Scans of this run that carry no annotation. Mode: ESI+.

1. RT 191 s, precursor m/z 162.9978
[(84.962,31), (84.976,30), (98.973,29), (101.100,29), (116.965,30), (117.978,32), (120.063,29), (121.968,22), (122.024,26), (125.986,36), (139.983,100), (140.058,29), (143.993,45), (162.999,43)]

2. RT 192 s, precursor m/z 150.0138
[(90.976,59), (99.000,78), (104.010,47), (105.961,58), (118.006,76), (126.974,51), (130.041,37), (130.918,28), (132.004,100), (132.028,24)]

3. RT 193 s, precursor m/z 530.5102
[(102.088,47), (299.892,47), (311.969,49), (354.823,51), (379.917,46), (407.933,37), (429.909,48), (452.940,42), (491.994,42), (492.779,38), (502.567,42), (519.010,100), (519.506,43), (527.855,55)]

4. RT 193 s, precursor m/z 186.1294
[(84.957,32), (99.062,41), (121.067,47), (122.958,31), (125.035,36), (143.997,32), (145.106,44), (146.912,32), (151.076,29), (163.092,29), (163.115,31), (166.985,41), (182.132,34), (186.129,100)]

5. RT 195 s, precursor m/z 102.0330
[(79.016,57), (84.958,32), (87.955,17), (88.021,100), (88.072,10), (88.094,11), (88.926,9), (97.028,49), (99.022,24), (102.034,4)]

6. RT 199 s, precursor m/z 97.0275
[(87.000,100), (97.024,73)]

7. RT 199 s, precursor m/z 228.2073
[(100.991,53), (109.029,39), (144.993,100), (154.957,59), (158.001,39), (169.013,48), (181.002,49), (183.149,66), (186.981,62), (197.983,65), (200.951,83), (204.973,82), (205.012,57), (213.072,46)]

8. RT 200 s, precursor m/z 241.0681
[(114.057,33), (158.073,22), (160.984,9), (172.092,31), (183.147,34), (194.920,14), (198.968,32), (201.001,28), (213.142,35), (216.961,28), (217.946,28), (241.067,100)]

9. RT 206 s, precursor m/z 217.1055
[(158.017,96), (177.007,74), (178.011,94), (186.055,100), (192.944,49), (215.086,79)]

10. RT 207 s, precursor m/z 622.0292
[(291.942,26), (298.917,24), (317.115,26), (323.781,29), (400.898,40), (415.989,36), (456.007,28), (486.793,32), (511.830,32), (534.989,29), (540.016,40), (559.174,27), (597.660,28), (622.028,100)]

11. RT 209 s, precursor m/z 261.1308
[(123.115,39), (142.944,34), (157.033,36), (162.014,55), (162.971,47), (178.999,26), (186.119,44), (186.153,55), (219.936,23), (220.027,29), (223.973,34), (240.026,39), (249.064,38), (261.132,100)]

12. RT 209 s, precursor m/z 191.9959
[(87.043,20), (98.957,15), (99.042,16), (120.052,14), (123.977,13), (126.950,13), (133.969,16), (133.987,14), (139.980,25), (150.127,16), (151.965,13), (167.976,100), (169.976,27), (177.145,14)]

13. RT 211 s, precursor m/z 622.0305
[(212.951,36), (248.914,25), (255.011,34), (289.948,28), (333.955,39), (370.361,28), (409.925,38), (430.055,35), (453.141,25), (458.987,30), (467.344,26), (526.324,28), (614.684,26), (622.026,100)]

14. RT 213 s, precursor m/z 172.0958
[(87.045,39), (88.014,35), (113.960,45), (123.009,33), (126.124,46), (132.005,33), (143.999,100), (150.013,51), (153.023,30), (155.106,35), (160.987,27), (161.071,69), (163.098,31), (172.097,43)]

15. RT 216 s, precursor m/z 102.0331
[(79.016,45), (82.020,5), (84.959,9), (86.026,11), (88.022,100), (91.027,8), (97.028,23), (99.861,4), (100.040,12)]

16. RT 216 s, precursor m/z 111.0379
[(77.999,39), (87.001,28), (88.022,41), (88.066,6), (97.028,100), (99.011,60), (100.008,42), (100.103,9), (109.036,37), (109.112,8)]

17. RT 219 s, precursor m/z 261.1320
[(125.030,25), (162.013,34), (165.038,26), (178.996,23), (183.989,24), (200.990,35), (203.031,49), (221.998,24), (222.043,24), (238.151,34), (251.089,27), (257.075,20), (258.058,23), (261.131,100)]

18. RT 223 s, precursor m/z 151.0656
[(89.058,53), (90.970,51), (104.004,49), (118.028,58), (125.088,43), (127.890,66), (128.016,22), (128.050,45), (132.002,100), (134.976,35), (135.075,27), (140.063,86), (143.169,41)]

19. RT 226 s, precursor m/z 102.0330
[(78.892,9), (79.016,38), (84.959,9), (88.022,100), (88.077,9), (88.096,9), (88.998,5), (91.071,5), (97.027,26), (99.026,12), (100.033,26)]

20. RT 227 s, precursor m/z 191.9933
[(107.960,21), (139.981,16), (149.964,51), (150.971,15), (151.935,15), (152.942,20), (154.940,16), (162.061,18), (164.107,16), (167.976,100), (168.983,26), (169.989,16), (170.975,16), (179.076,15)]

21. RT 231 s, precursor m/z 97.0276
[(78.984,82), (88.021,92), (97.025,100)]

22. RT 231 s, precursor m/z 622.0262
[(232.934,39), (238.848,24), (247.923,27), (274.937,30), (284.848,24), (287.954,23), (306.064,25), (351.958,38), (371.870,34), (393.969,24), (477.972,32), (495.986,23), (533.665,30), (622.025,100)]

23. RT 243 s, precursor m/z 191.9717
[(98.097,22), (105.959,21), (119.050,22), (133.970,27), (139.006,19), (149.964,33), (151.953,21), (161.053,23), (162.013,21), (167.979,100), (168.025,20), (172.957,40), (172.981,35), (179.066,24)]

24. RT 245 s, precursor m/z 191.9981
[(89.054,14), (97.992,15), (121.972,17), (123.961,20), (139.981,15), (140.981,12), (150.964,12), (161.065,12), (167.977,100), (168.169,18), (168.977,14), (169.981,15), (174.956,47), (185.957,13)]

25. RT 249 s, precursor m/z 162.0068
[(84.959,27), (128.048,51), (132.004,33), (138.990,28), (139.982,70), (143.003,40), (143.995,100), (146.060,34), (151.020,40), (162.006,42)]

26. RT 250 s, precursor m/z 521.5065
[(203.105,40), (321.934,40), (322.148,48), (334.980,51), (341.232,42), (346.881,41), (357.658,50), (395.478,43), (400.918,50), (435.959,52), (479.099,69), (498.494,61), (498.988,48), (507.493,100)]

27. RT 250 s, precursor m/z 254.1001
[(95.047,63), (98.989,62), (105.033,72), (107.086,68), (135.969,82), (157.121,70), (165.089,68), (172.099,100), (195.046,59), (205.022,73), (212.001,67), (213.024,79), (215.004,77), (235.148,64)]

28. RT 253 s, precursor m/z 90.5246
[(79.019,100), (79.078,4), (87.002,21), (87.934,14), (88.022,94), (88.116,14), (88.940,10)]

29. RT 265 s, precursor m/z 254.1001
[(87.043,34), (121.100,46), (152.012,42), (158.978,40), (170.033,38), (172.098,38), (194.006,37), (211.009,39), (212.969,59), (213.930,28), (214.122,100), (233.037,28), (239.150,30), (254.101,55)]

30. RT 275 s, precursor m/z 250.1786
[(136.076,100), (136.141,32), (137.077,31), (138.075,46), (155.089,41), (157.026,34), (159.199,4), (188.062,39), (193.002,24), (195.071,32), (207.990,28), (211.012,7), (219.035,40), (222.186,25)]

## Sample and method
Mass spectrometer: maXis
Study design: Skin swabs from Hadza people and from chimpanzees, plus environmental items such as repellents, were profiled by untargeted LC-MS/MS. The design compares skin of different body sites and species against control blanks.
Method: C18 reversed-phase, positive mode, maXis
Run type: blank
Project: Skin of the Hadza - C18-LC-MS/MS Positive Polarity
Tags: food, honey, plants, environment
